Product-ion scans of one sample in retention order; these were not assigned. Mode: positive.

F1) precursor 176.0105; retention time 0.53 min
146.007 26
125.014 23
117.003 4
116.973 5
116.007 31
109.987 5
106.997 8
104.015 23
97.992 8
96.016 7
96.003 5
95.010 100
88.000 6
86.994 9
86.004 40
77.992 6
77.000 25
72.990 5

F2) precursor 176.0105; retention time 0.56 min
146.009 8
137.138 3
137.005 11
125.013 19
116.008 60
109.990 5
108.995 4
107.005 5
105.013 3
104.014 31
97.999 6
96.007 12
95.987 6
95.009 100
86.994 25
86.003 44
77.917 6
76.999 7

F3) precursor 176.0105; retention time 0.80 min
146.012 17
134.980 7
129.010 5
127.007 7
126.020 9
116.005 26
108.996 6
107.003 10
106.013 6
104.017 34
100.983 7
96.012 6
95.115 5
95.062 8
95.010 100
86.993 15
86.004 23
77.000 12

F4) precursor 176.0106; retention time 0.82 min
147.007 6
146.008 18
125.013 10
116.139 7
116.086 6
116.008 18
107.989 7
107.003 4
104.015 22
100.987 6
97.007 6
95.997 13
95.071 5
95.010 100
90.943 5
87.988 5
86.004 25
72.988 6

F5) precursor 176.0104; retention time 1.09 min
159.094 5
146.007 11
125.011 12
118.946 4
116.005 28
107.106 5
105.010 5
104.136 3
103.998 10
97.993 5
95.998 6
95.009 100
89.998 6
87.998 6
86.004 42
78.994 7
77.989 5
77.004 12

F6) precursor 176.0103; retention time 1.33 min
146.008 5
125.008 13
117.010 4
116.981 5
116.005 29
109.852 3
107.991 5
107.000 4
106.122 3
104.014 26
96.010 8
95.010 100
87.998 5
86.993 8
86.004 31
76.999 8
73.909 6

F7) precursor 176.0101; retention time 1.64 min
146.011 20
125.013 6
118.000 8
116.005 20
113.023 4
107.989 5
107.002 12
105.013 4
104.016 26
96.000 10
95.009 100
88.927 5
87.992 4
86.004 39
82.099 4
82.085 5
76.999 14
72.991 4

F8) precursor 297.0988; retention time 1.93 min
279.090 6
242.025 7
191.068 7
175.093 7
159.049 8
149.061 9
145.064 6
142.063 10
141.056 100
139.040 99
126.030 9
125.065 15
123.046 13
111.045 21
98.037 6
94.066 12
85.065 6
82.047 6

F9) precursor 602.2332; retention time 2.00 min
560.234 4
540.244 4
447.122 10
389.138 4
273.100 74
273.071 5
262.116 5
247.119 4
231.089 5
213.077 17
179.022 6
173.093 5
171.067 18
153.055 100
141.052 4
111.043 82
97.027 4
83.050 26

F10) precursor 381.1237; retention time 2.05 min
285.092 12
211.126 6
210.116 7
195.103 29
177.094 12
167.109 4
153.057 3
150.102 6
149.096 32
131.087 5
125.086 4
125.060 10
121.105 5
121.066 5
93.070 10
91.054 5
80.026 4
79.022 100

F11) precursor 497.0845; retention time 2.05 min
419.074 12
347.087 73
315.073 36
305.094 22
297.075 8
287.081 100
270.074 7
269.070 22
261.099 26
259.087 16
251.061 14
243.092 42
241.075 10
225.080 16
223.072 8
215.095 8
213.077 8
207.069 8

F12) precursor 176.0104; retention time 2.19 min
170.996 4
146.009 10
138.970 3
137.144 4
137.003 4
134.978 4
132.941 4
125.012 5
116.007 66
107.002 4
104.014 38
100.987 4
99.991 4
95.010 100
86.054 5
86.005 41
77.993 5
77.002 4

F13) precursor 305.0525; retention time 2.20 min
209.158 4
183.049 100
157.024 4
156.057 4
155.052 26
153.098 5
152.090 5
152.029 6
151.022 41
141.034 6
140.036 12
125.008 14
124.033 13
123.028 95
122.991 7
105.044 5
85.030 4
79.055 15

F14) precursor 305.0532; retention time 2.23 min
289.071 3
184.048 13
183.048 100
155.053 29
151.023 30
150.015 3
140.026 11
134.013 6
126.011 4
125.006 18
124.034 3
123.027 68
109.065 3
105.047 3
94.074 4
93.071 4
79.057 16
79.020 4

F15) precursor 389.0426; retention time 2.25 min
329.037 41
311.032 39
285.054 31
267.035 42
251.017 9
243.052 47
240.797 11
226.053 20
225.045 100
223.036 20
217.049 10
207.033 70
189.022 41
183.031 12
172.021 10
171.016 13
165.023 33
147.014 22

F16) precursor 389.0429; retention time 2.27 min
330.040 9
329.037 26
311.025 11
287.048 9
286.056 7
285.047 38
269.037 26
267.039 32
251.029 8
244.056 13
243.055 31
225.045 94
208.038 14
207.033 100
189.022 75
187.029 6
183.033 10
165.021 7

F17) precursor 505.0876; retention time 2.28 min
446.053 7
445.089 10
428.069 6
427.072 15
409.058 9
383.072 7
366.671 6
329.037 7
311.034 16
287.044 7
269.033 27
251.024 31
243.056 18
225.045 100
208.038 12
207.034 54
190.770 6
189.025 29

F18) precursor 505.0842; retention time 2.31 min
446.082 12
445.081 69
427.075 24
383.075 11
365.068 10
329.040 22
311.030 17
269.035 47
251.025 54
244.058 11
243.053 28
234.016 12
233.012 27
225.044 100
208.039 12
207.033 88
189.022 33
147.010 15

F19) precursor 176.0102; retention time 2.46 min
156.984 3
146.007 9
140.981 5
125.013 26
116.006 36
109.021 4
107.002 4
104.015 29
103.980 4
97.996 7
96.000 13
95.010 100
87.993 4
86.993 31
86.068 4
86.006 49
77.988 12
76.998 10

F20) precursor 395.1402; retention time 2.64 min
299.116 13
195.103 53
187.120 4
178.090 4
177.093 31
167.109 11
153.053 5
149.098 56
131.086 31
121.099 6
119.060 3
109.028 3
108.088 6
107.051 4
93.073 7
91.053 9
79.054 5
79.022 100

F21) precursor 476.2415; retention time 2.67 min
476.241 70
458.229 7
264.135 3
136.096 8
135.092 100
107.060 2

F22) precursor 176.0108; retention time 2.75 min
146.072 5
146.008 23
137.004 17
125.015 7
118.950 5
118.005 9
116.006 100
106.999 13
105.014 7
104.015 18
99.008 7
96.003 15
95.010 34
89.999 10
87.929 8
87.000 12
86.004 42
76.999 16

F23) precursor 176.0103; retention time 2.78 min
155.010 8
146.008 50
125.011 19
116.124 19
116.006 65
107.000 26
104.015 76
95.999 48
95.010 100
94.985 17
89.980 8
86.993 18
86.006 75
79.952 7
79.020 7
78.992 9
76.999 31
73.979 10

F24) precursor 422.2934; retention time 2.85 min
422.293 65
303.234 28
285.222 13
267.214 11
243.176 9
189.126 19
166.096 16
165.092 90
150.100 13
149.097 100
149.065 11
147.117 8
147.084 15
133.064 11
131.086 6
123.116 7
123.047 8
93.069 7

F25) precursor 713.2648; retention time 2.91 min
713.262 100
704.257 32
623.140 15
437.195 14
431.090 16
421.163 14
403.092 14
389.080 14
329.058 14
287.046 31
271.046 12
269.035 14
245.033 12
229.035 12
227.023 18
189.010 13
153.058 20
111.045 36

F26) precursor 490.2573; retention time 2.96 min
490.254 67
474.276 3
472.317 3
458.228 8
412.218 3
318.242 3
264.138 3
218.129 5
191.098 3
137.059 3
136.094 17
135.092 100
133.065 3
121.080 4
119.013 4
117.062 3
111.082 4
91.056 3

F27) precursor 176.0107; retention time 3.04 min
146.007 17
136.984 12
125.010 8
124.985 6
120.966 9
118.996 5
117.015 6
116.999 6
116.007 42
107.071 5
106.999 8
104.015 30
96.004 9
95.009 100
86.994 8
86.004 30
77.988 7
77.906 5

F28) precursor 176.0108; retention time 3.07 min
146.008 26
137.008 9
125.012 6
116.033 8
116.007 63
109.992 17
108.998 7
104.016 27
97.004 7
96.007 14
95.010 89
94.993 17
94.091 5
87.007 6
86.005 100
85.931 5
79.023 8
77.001 7

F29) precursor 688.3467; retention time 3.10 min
688.345 72
670.349 3
658.009 2
476.242 3
459.237 5
458.229 8
324.151 3
308.162 2
177.098 5
159.080 3
150.095 2
149.101 6
136.095 12
135.093 100
123.106 2
121.101 3
93.072 2
79.052 2

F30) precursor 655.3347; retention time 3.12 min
425.212 9
408.209 5
407.207 19
389.196 7
214.115 6
213.112 46
196.106 8
195.103 100
177.091 50
167.108 12
153.056 7
150.101 11
149.097 57
133.104 8
131.087 19
121.101 13
121.064 7
93.069 8

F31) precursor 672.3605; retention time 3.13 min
619.308 10
601.316 8
408.211 12
407.209 35
389.197 11
213.113 67
196.104 15
195.102 100
177.090 76
167.109 17
149.097 69
133.099 10
131.087 39
121.103 36
109.066 9
107.084 9
105.071 11
93.071 9

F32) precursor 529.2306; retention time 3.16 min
465.220 13
451.205 9
195.101 100
178.095 10
177.090 41
175.112 8
167.107 19
159.079 13
150.098 25
149.097 76
131.090 22
121.103 77
108.096 10
107.051 9
95.049 13
93.072 8
79.059 17
71.049 16

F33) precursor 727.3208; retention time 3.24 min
287.060 13
285.097 49
195.102 100
185.138 8
177.095 22
175.082 9
153.054 14
149.095 46
148.050 11
147.045 46
140.118 9
133.101 10
131.086 11
127.113 9
119.047 9
111.080 9
91.056 13
79.053 10

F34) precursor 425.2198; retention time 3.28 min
364.176 10
195.099 28
178.093 11
177.094 100
159.084 11
150.070 15
149.095 55
146.005 10
145.107 18
135.079 19
133.106 11
131.084 21
130.166 13
129.064 10
121.098 12
121.065 36
105.070 25
105.046 15

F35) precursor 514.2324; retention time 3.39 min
285.101 15
196.110 10
195.103 95
178.096 18
177.091 100
167.108 13
153.057 5
150.101 9
150.076 5
149.096 86
131.086 35
122.103 9
121.103 19
107.085 8
105.071 28
93.069 19
91.056 15
79.051 14

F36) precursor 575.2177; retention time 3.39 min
286.105 8
285.098 14
196.107 25
195.102 96
178.091 11
177.091 100
159.082 7
149.095 66
137.054 9
133.113 8
131.087 28
121.104 14
121.066 11
107.084 8
105.073 11
81.071 11
81.019 10
79.021 61

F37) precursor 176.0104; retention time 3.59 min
146.008 7
129.007 3
125.013 13
119.918 4
117.002 3
116.006 41
107.988 3
106.973 4
104.014 32
102.952 3
96.004 5
95.010 100
94.988 3
88.001 4
87.044 3
86.995 6
86.006 30
77.001 19

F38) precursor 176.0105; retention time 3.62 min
147.004 6
146.010 15
125.007 16
118.995 6
116.006 65
113.046 7
113.018 8
108.013 6
107.007 11
104.015 22
95.999 11
95.041 6
95.010 100
86.994 9
86.099 6
86.003 49
79.023 6
77.987 13

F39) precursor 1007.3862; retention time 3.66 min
679.254 4
370.137 4
369.132 22
352.125 15
351.122 100
229.088 2
187.040 3

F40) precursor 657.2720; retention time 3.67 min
330.143 13
329.139 89
248.101 3
247.097 27
230.089 14
229.087 100
214.062 8
213.055 6
211.076 3
175.040 3
173.096 2
83.049 6

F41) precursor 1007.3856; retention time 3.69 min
679.246 2
403.103 2
385.096 2
370.139 4
369.132 24
353.131 4
352.123 14
351.122 100
251.070 3
229.086 3
187.039 5

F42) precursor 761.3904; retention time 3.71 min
434.261 18
433.257 100
374.240 5
373.236 29
341.210 9
181.087 14

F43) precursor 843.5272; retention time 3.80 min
434.259 15
433.257 100
401.232 11
373.236 10
342.211 3
341.209 21
213.114 4

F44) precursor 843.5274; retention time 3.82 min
434.263 16
433.257 100
401.235 11
374.245 6
373.235 12
342.212 6
341.207 21
213.116 3

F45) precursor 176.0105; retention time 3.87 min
146.012 11
125.012 8
118.947 7
116.993 7
116.006 56
108.998 6
106.996 7
104.016 34
95.997 5
95.008 100
86.005 37

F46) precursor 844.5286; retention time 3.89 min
435.264 5
434.260 31
433.256 100
402.233 3
401.229 8
374.237 5
373.235 12
342.209 3
341.209 15
319.283 3
213.112 5

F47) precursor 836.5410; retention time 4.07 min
430.265 26
429.262 100
429.202 7
370.245 7
369.238 19
310.223 26
309.221 71
287.239 18
270.227 7
269.224 29
213.164 8
201.164 16
199.149 13
187.148 9
173.132 10
159.120 6
125.097 26
107.086 6

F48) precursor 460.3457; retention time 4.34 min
383.317 27
382.313 100
326.250 7
286.217 7
272.200 8
234.185 15
220.171 13
178.123 31
152.109 7
149.132 6
138.090 8
135.117 11
121.102 9
119.086 6
110.061 6
109.103 8
107.086 11
96.044 11

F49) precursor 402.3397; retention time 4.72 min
385.327 20
384.328 100
303.252 5
302.253 5
288.234 7
274.217 15
260.207 12
248.202 14
234.188 8
220.171 8
192.140 7
178.125 25
149.133 6
135.118 5
96.046 5
95.086 6
83.087 5
82.029 5

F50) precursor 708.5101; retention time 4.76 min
614.451 19
613.443 100
475.301 14
314.247 12
313.242 45
295.225 25
278.214 13
277.217 96
259.206 18
161.132 14
149.132 14
147.118 12
135.117 27
133.102 19
121.102 26
119.089 14
107.086 19
93.070 12

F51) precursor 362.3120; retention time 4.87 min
316.885 4
298.881 12
288.899 5
285.288 10
284.297 100
220.874 5
179.914 3
172.172 4
158.157 4
154.954 4
152.951 3
138.911 3
137.928 3
102.095 3
98.019 5
88.070 3
86.062 5
79.022 33

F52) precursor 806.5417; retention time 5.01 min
393.263 30
379.266 9
335.221 11
333.244 13
319.229 99
302.222 10
301.211 12
283.211 14
276.208 11
275.205 32
257.190 60
239.184 9
229.196 16
191.107 10
182.090 12
181.087 100
137.134 9
97.031 10

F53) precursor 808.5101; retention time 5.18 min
808.511 100
748.490 16
747.489 34
688.469 22
687.466 30
627.447 10
417.229 6
359.221 15
358.212 8
357.206 20
341.213 9
269.231 10
213.165 11
201.167 11
189.166 6
181.087 7
159.119 6
157.106 6

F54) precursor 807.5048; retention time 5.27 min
807.500 100
748.481 5
747.483 17
688.461 13
687.459 30
627.437 4
417.228 6
393.261 4
359.219 7
357.205 11
275.205 4
269.227 7
229.196 4
213.165 6
201.164 5
199.150 4
159.117 4
157.101 4

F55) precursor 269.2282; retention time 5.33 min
269.225 43
213.168 31
201.165 76
199.146 26
187.151 24
175.151 100
173.134 23
171.116 47
161.133 34
159.117 35
157.102 69
147.117 25
145.104 31
143.086 36
142.081 23
133.100 53
131.085 30
119.086 67

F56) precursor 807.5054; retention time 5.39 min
807.503 100
747.485 7
688.468 5
687.459 14
417.222 4
401.232 4
359.220 4
357.203 6
341.209 3
309.221 4
271.243 4
269.228 5
213.164 4
201.165 6
187.148 4
175.149 4
159.115 4
119.086 4

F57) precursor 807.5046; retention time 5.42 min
807.501 100
747.473 7
688.463 7
687.460 19
627.437 4
359.214 4
287.238 4
269.226 8
213.163 6
201.164 6
199.148 4
187.151 4
175.148 4
171.117 5
159.118 7
157.100 4
145.102 4
119.086 7

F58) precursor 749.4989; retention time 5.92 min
749.497 100
709.382 3
689.473 3
630.457 3
629.454 11
429.264 4
359.221 4
343.227 8
309.223 6
287.239 3
269.224 5
213.165 3
201.166 5
187.149 3
173.135 4
171.114 3
159.118 4
125.097 4

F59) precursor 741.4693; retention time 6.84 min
665.456 5
664.458 34
663.457 100
608.396 22
607.392 71
552.337 27
551.328 56
497.271 4
496.273 26
495.270 99
440.208 9
439.205 55
384.145 8
383.143 48
327.078 17
307.111 6
251.045 6
161.133 3

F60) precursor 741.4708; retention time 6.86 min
685.440 11
665.460 7
664.460 37
663.457 97
608.399 19
607.396 89
607.313 9
552.335 17
551.339 39
496.274 39
495.273 100
495.202 7
439.205 58
439.150 8
384.141 11
383.142 41
327.083 8
307.113 13

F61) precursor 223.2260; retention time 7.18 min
223.224 30
206.200 34
166.923 13
151.137 14
150.136 100
149.132 29
134.103 6
134.077 12
124.118 7
121.104 12
119.061 10
108.090 13
107.084 18
106.075 13
105.046 11
94.071 14
92.059 45
81.071 14

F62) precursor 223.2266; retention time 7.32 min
206.197 16
205.198 13
166.958 21
150.137 100
149.135 44
136.121 27
123.117 15
122.106 15
121.102 22
108.094 22
107.086 18
106.050 17
105.071 17
94.074 10
92.059 18
81.073 9
80.059 21
79.052 21

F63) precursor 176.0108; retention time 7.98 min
146.007 13
126.015 2
125.011 15
116.997 5
116.007 42
109.990 4
107.001 6
105.014 3
104.016 27
96.001 12
95.009 100
86.997 3
86.006 44
79.025 3
77.991 5
77.000 10
72.993 3

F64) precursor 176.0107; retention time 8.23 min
146.006 16
139.985 6
116.005 40
110.990 5
104.014 83
97.005 7
96.001 31
95.128 4
95.092 4
95.010 100
88.994 5
86.998 11
86.043 5
86.005 80
81.998 9
77.988 11
77.000 26
74.977 7

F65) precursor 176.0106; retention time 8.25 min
146.009 10
125.010 6
121.967 4
116.007 33
115.915 3
109.992 3
107.963 3
104.015 43
102.951 4
96.001 3
95.009 100
94.978 4
86.004 33
85.923 6
80.021 3
79.019 2
77.000 4

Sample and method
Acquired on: Maxis II HD Bruker q-TOF
Sample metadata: run type: standard; material: 3,4,8-trihydroxychromen-2-one
Study: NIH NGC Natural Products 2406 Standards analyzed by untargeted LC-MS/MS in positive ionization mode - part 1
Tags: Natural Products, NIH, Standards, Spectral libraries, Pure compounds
